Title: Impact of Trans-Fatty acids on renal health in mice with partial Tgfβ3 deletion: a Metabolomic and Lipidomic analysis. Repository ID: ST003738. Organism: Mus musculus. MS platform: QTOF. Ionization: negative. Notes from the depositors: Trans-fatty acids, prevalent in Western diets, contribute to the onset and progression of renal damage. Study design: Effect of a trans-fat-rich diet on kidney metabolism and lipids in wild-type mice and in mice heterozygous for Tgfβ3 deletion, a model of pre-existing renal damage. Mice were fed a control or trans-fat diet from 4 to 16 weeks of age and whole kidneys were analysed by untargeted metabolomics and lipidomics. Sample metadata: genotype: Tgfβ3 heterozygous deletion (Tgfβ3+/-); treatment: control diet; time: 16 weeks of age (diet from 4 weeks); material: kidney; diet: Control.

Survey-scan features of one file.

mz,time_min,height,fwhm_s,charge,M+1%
215.866,33.65,9.5e2,19,-,-
331.954,33.65,9.0e2,6,-,-
137.899,33.66,1.6e3,19,-,-
368.978,33.66,1.2e3,13,-,-
532.023,33.66,1.0e3,17,-,-
448.975,33.66,9.5e2,12,-,-
269.131,33.68,2.3e3,22,-,-
720.956,33.68,1.2e3,13,-,-
131.951,33.70,1.3e3,26,-,-
319.891,33.70,1.1e3,14,-,-
86.977,33.70,9.8e2,10,-,-
309.922,33.70,8.5e2,20,-,-
258.986,33.71,1.4e3,18,-,-
181.977,33.71,1.3e3,59,-,-
620.962,33.71,1.1e3,11,-,-
175.966,33.71,1.1e3,7,-,-
86.954,33.71,1.0e3,31,-,-
770.952,33.71,1.0e3,21,-,-
468.834,33.71,9.2e2,38,-,-
177.973,33.71,9.1e2,8,-,-
283.009,33.73,1.5e3,129,-,-
114.949,33.73,1.2e3,44,-,-
570.965,33.73,1.2e3,11,-,-
381.233,33.73,1.2e3,8,-,-
158.940,33.73,1.1e3,32,-,-
505.802,33.73,9.9e2,44,-,-
202.929,33.73,9.9e2,50,-,-
421.841,33.73,9.7e2,25,-,-
117.000,33.75,2.9e3,80,-,-
119.010,33.75,2.0e3,60,-,-
189.932,33.75,1.2e3,10,-,-
670.959,33.75,9.8e2,16,-,-
284.986,33.75,9.2e2,17,-,-
221.968,33.76,1.7e3,51,-,-
311.963,33.76,1.4e3,104,-,-
248.964,33.76,1.3e3,23,-,-
196.970,33.76,9.7e2,37,-,-
188.948,33.76,8.7e2,17,-,-
166.994,33.78,3.5e3,71,-,-
164.997,33.78,9.3e2,23,-,-
224.907,33.78,9.1e2,45,-,-
297.903,33.80,1.5e3,12,-,-
100.953,33.80,1.5e3,12,-,-
253.999,33.80,1.3e3,62,-,-
239.907,33.80,9.2e2,12,-,-
148.965,33.80,9.0e2,11,-,-
123.004,33.81,3.0e3,60,-,-
105.014,33.81,2.3e3,38,-,-
183.008,33.81,2.2e3,87,-,-
137.987,33.81,1.3e3,34,-,-
327.970,33.81,1.2e3,27,-,-
163.985,33.81,9.4e2,25,-,-
239.017,33.83,1.3e3,33,-,-
99.945,33.83,1.2e3,50,-,-
132.941,33.83,1.1e3,39,-,-
410.956,33.83,9.4e2,31,-,-
140.995,33.83,9.4e2,30,-,-
162.932,33.83,8.8e2,38,-,-
218.869,33.85,3.2e3,67,-,-
200.998,33.85,2.2e3,125,-,-
263.866,33.85,1.3e3,49,-,-
151.892,33.85,1.2e3,16,-,-
90.998,33.86,3.4e3,87,-,-
173.871,33.86,2.8e3,58,-,-
174.878,33.86,2.5e3,68,-,-
221.025,33.86,1.9e3,53,-,-
426.892,33.86,1.1e3,99,-,-
323.909,33.86,1.0e3,7,-,-
291.883,33.86,9.9e2,6,-,-
208.915,33.86,9.7e2,74,-,-
188.932,33.86,9.4e2,24,-,-
338.875,33.88,3.1e3,70,-,-
262.912,33.88,1.3e3,113,-,-
336.877,33.88,1.1e3,21,-,-
177.975,33.88,1.0e3,19,-,-
384.954,33.88,9.2e2,18,-,-
132.990,33.88,8.8e2,63,-,-
176.980,33.90,1.0e3,11,-,-
178.956,33.90,9.8e2,20,-,-
291.885,33.90,9.8e2,21,-,-
177.035,33.90,8.5e2,8,-,-
225.001,33.91,2.0e3,56,-,-
176.950,33.93,1.7e3,51,-,-
469.784,33.93,8.6e2,17,-,-
262.859,33.95,2.6e3,65,-,-
253.921,33.95,1.7e3,69,-,-
356.988,33.95,1.1e3,128,-,-
130.889,33.96,1.7e3,43,-,-
366.907,33.96,1.4e3,33,-,-
258.935,33.96,1.4e3,33,-,-
406.862,33.96,9.1e2,192,-,-
219.968,33.98,2.5e3,138,-,-
207.975,33.98,1.1e3,23,-,-
353.862,33.98,1.0e3,18,-,-
117.933,33.98,9.7e2,98,-,-
266.968,33.98,8.9e2,45,-,-
213.018,33.98,8.9e2,92,-,-
301.034,33.98,8.7e2,241,-,-
281.969,34.00,2.8e3,173,-,-
209.006,34.00,1.4e3,37,-,-
207.991,34.00,1.1e3,32,-,-
307.969,34.00,9.4e2,126,-,-
195.026,34.00,9.3e2,93,-,-
310.966,34.01,2.2e3,37,-,-
179.910,34.01,9.6e2,60,-,-
237.953,34.03,9.8e2,19,-,-
100.953,34.05,1.3e3,18,-,-
237.977,34.05,1.2e3,53,-,-
192.955,34.05,1.1e3,34,-,-
154.991,34.06,2.9e3,22,-,-
810.529,34.06,9.2e2,42,-,-
257.008,34.13,1.6e3,255,-,-
146.955,34.18,2.6e3,10,-,-
162.951,34.18,1.1e3,73,-,-
310.985,34.20,1.3e3,10,-,-
327.972,34.20,1.2e3,61,-,-
239.905,34.21,1.5e3,66,-,-
248.964,34.21,1.1e3,47,-,-
144.943,34.23,1.0e3,79,-,-
248.966,34.23,8.5e2,7,-,-
350.863,34.26,9.2e2,57,-,-
97.005,34.26,9.1e2,7,-,-
235.925,34.28,2.5e3,21,-,-
152.994,34.28,1.6e3,22,-,-
150.914,34.28,8.7e2,72,-,-
439.913,34.30,9.5e2,41,-,-
68.996,34.30,8.7e2,29,-,-
208.984,34.31,9.6e2,12,-,-
371.955,34.33,8.7e2,48,-,-
241.071,34.35,1.2e3,55,-,-
177.975,34.40,8.8e2,25,-,-
184.003,34.43,1.8e3,62,-,-
242.982,34.43,1.0e3,10,-,-
594.963,34.45,2.6e3,175,-,-
248.582,34.46,1.4e3,56,-,-
386.984,34.46,1.2e3,96,-,-
310.965,34.48,2.1e3,160,-,-
145.946,34.48,1.9e3,36,-,-
336.989,34.48,9.2e2,100,-,-
154.990,34.51,3.1e3,23,-,-
228.993,34.51,1.1e3,15,-,-
242.985,34.56,1.3e3,9,-,-
889.939,34.58,1.1e3,44,-,-
102.933,34.58,1.0e3,9,-,-
152.994,34.60,1.4e3,13,-,-
237.978,34.60,1.1e3,81,-,-
253.922,34.61,1.3e3,6,-,-
504.025,34.66,1.0e3,58,-,-
176.953,34.68,1.1e3,8,-,-
297.904,34.70,1.1e3,9,-,-
494.878,34.70,8.8e2,152,-,-
221.970,34.73,1.3e3,10,-,-
332.174,34.73,1.2e3,18,-,-
100.953,34.78,1.1e3,21,-,-
253.937,34.78,8.6e2,9,-,-
644.959,34.80,3.5e3,192,-,-
221.967,34.83,1.4e3,10,-,-
227.912,34.85,9.2e2,31,-,-
341.986,34.85,8.6e2,36,-,-
420.846,34.86,1.3e3,195,-,-
152.994,34.86,1.2e3,19,-,-
432.001,34.91,1.1e3,51,-,-
384.953,34.91,8.6e2,16,-,-
151.890,34.96,1.4e3,165,-,-
236.952,35.00,2.0e3,109,-,-
100.953,35.00,1.3e3,13,-,-
226.922,35.01,9.5e2,118,-,-
99.945,35.05,9.6e2,60,-,-
297.906,35.06,8.7e2,20,-,-
256.953,35.10,1.4e3,105,-,-
209.005,35.10,8.9e2,73,-,-
248.964,35.10,8.8e2,43,-,-
145.946,35.15,1.7e3,16,-,-
310.986,35.16,1.3e3,49,-,-
235.925,35.18,1.9e3,4,-,-
154.990,35.20,2.6e3,9,-,-
431.045,35.21,8.7e2,217,-,-
431.977,35.25,1.3e3,63,-,-
146.955,35.28,2.2e3,19,-,-
128.975,35.28,2.1e3,246,-,-
297.902,35.30,9.7e2,34,-,-
152.994,35.31,1.2e3,8,-,-
695.959,35.33,8.9e2,175,-,-
267.048,35.38,9.4e2,48,-,-
181.977,35.40,8.7e2,15,-,-
352.855,35.41,2.9e3,6,1,19
102.934,35.45,8.7e2,10,-,-
218.983,35.46,1.2e3,73,-,-
242.983,35.48,9.6e2,51,-,-
369.012,35.50,1.0e3,167,-,-
248.964,35.51,8.8e2,34,-,-
145.946,35.55,1.4e3,9,-,-
152.995,35.61,1.3e3,17,-,-
938.932,35.65,2.1e3,119,-,-
176.951,35.66,1.3e3,24,-,-
327.967,35.66,8.6e2,25,-,-
255.941,35.71,1.1e3,11,-,-
386.983,35.73,1.1e3,104,-,-
432.001,35.78,1.1e3,50,-,-
310.986,35.80,1.1e3,10,-,-
256.934,35.83,1.6e3,198,-,-
154.990,35.86,2.8e3,4,-,-
249.982,35.86,1.4e3,8,-,-
152.994,35.90,1.3e3,16,-,-
221.967,35.90,1.1e3,14,-,-
253.921,35.91,1.6e3,116,-,-
227.912,35.91,9.5e2,41,-,-
181.977,35.91,8.8e2,41,-,-
146.955,35.95,2.0e3,8,-,-
365.920,35.95,1.0e3,36,-,-
100.953,35.95,8.5e2,12,-,-
236.968,35.98,9.1e2,10,-,-
258.917,36.01,9.4e2,11,-,-
327.972,36.03,9.0e2,12,-,-
221.971,36.08,1.2e3,11,-,-
432.000,36.10,8.8e2,34,-,-
145.946,36.11,1.3e3,8,-,-
327.968,36.15,9.2e2,27,-,-
152.994,36.20,9.7e2,6,-,-
297.904,36.20,9.2e2,17,-,-
292.984,36.25,1.3e3,79,-,-
176.950,36.25,1.1e3,21,-,-
235.925,36.30,1.8e3,21,-,-
345.957,36.30,1.0e3,63,-,-
310.986,36.30,9.3e2,26,-,-
236.969,36.30,8.8e2,10,-,-
146.955,36.31,1.8e3,9,-,-
405.047,36.31,8.6e2,163,-,-
297.901,36.38,9.7e2,13,-,-
154.990,36.45,2.3e3,15,-,-
176.952,36.45,9.7e2,17,-,-
289.907,36.46,9.7e2,291,-,-
297.902,36.55,8.6e2,130,-,-
100.953,36.61,8.5e2,18,-,-
292.981,36.63,1.2e3,14,-,-
255.943,36.65,1.3e3,69,-,-
132.905,36.65,9.6e2,25,-,-
431.977,36.66,1.2e3,53,-,-
221.972,36.66,9.8e2,13,-,-
154.991,36.68,2.0e3,12,-,-
327.971,36.71,9.4e2,6,-,-
140.960,36.75,9.8e2,115,-,-
243.888,36.75,8.5e2,40,-,-
172.867,36.80,9.6e2,27,-,-
158.950,36.83,8.8e2,14,-,-
352.860,36.86,2.1e3,34,-,-
253.919,36.88,1.3e3,5,-,-
180.899,36.90,1.8e3,54,-,-
194.989,36.91,8.8e2,48,-,-
154.991,36.95,2.4e3,16,-,-
401.975,37.05,1.0e3,73,-,-
221.974,37.08,1.2e3,27,-,-
146.956,37.10,1.9e3,8,-,-
102.933,37.10,1.0e3,49,-,-
681.960,37.10,9.5e2,117,-,-
310.932,37.11,8.7e2,44,-,-
292.981,37.13,1.0e3,6,-,-
365.919,37.15,9.1e2,45,-,-
236.951,37.16,1.4e3,93,-,-
100.953,37.16,1.0e3,8,-,-
180.913,37.18,1.7e3,5,-,-
164.929,37.25,1.2e3,139,-,-
154.991,37.26,2.1e3,21,-,-
292.984,37.26,9.4e2,24,-,-
176.949,37.26,8.5e2,24,-,-
235.925,37.28,1.8e3,33,-,-
352.862,37.38,1.7e3,4,-,-
253.920,37.40,1.7e3,41,-,-
181.977,37.40,9.2e2,60,-,-
255.944,37.41,1.0e3,22,-,-
146.957,37.51,1.9e3,7,-,-
227.913,37.53,8.7e2,85,-,-
248.964,37.56,8.6e2,15,-,-
420.846,37.58,1.0e3,85,-,-
156.956,37.60,9.5e2,105,-,-
164.929,37.70,1.2e3,108,-,-
310.985,37.71,9.9e2,50,-,-
180.911,37.75,1.5e3,9,-,-
181.992,37.76,1.0e3,28,-,-
365.921,37.86,9.8e2,72,-,-
218.886,37.90,8.8e2,89,-,-
182.915,37.98,9.5e2,8,-,-
182.954,38.00,8.6e2,42,-,-
292.981,38.03,9.1e2,43,-,-
248.963,38.10,1.0e3,19,-,-
152.994,38.10,8.9e2,9,-,-
313.942,38.21,1.0e3,24,-,-
291.884,38.21,8.9e2,29,-,-
402.976,38.26,1.1e3,250,-,-
221.971,38.26,1.0e3,22,-,-
152.995,38.35,9.0e2,7,-,-
377.049,38.43,9.0e2,247,-,-
102.933,38.48,1.2e3,58,-,-
227.912,38.48,8.7e2,58,-,-
154.991,38.53,1.8e3,11,-,-
292.984,38.58,1.1e3,26,-,-
158.941,38.58,8.6e2,8,-,-
248.965,38.60,9.8e2,58,-,-
262.859,38.63,1.2e3,129,-,-
176.951,38.63,1.0e3,62,-,-
221.970,38.73,8.7e2,8,-,-
235.925,38.78,1.8e3,80,-,-
365.921,38.78,9.4e2,24,-,-
292.982,38.91,9.6e2,37,-,-
117.932,38.98,9.0e2,76,-,-
236.951,39.03,1.2e3,83,-,-
207.991,39.08,8.6e2,50,-,-
256.934,39.33,1.6e3,45,-,-
292.988,39.38,9.9e2,9,-,-
310.986,39.55,8.7e2,27,-,-
152.995,39.73,1.0e3,16,-,-
93.035,39.86,2.5e3,9,-,-
92.027,39.91,1.8e3,8,-,-
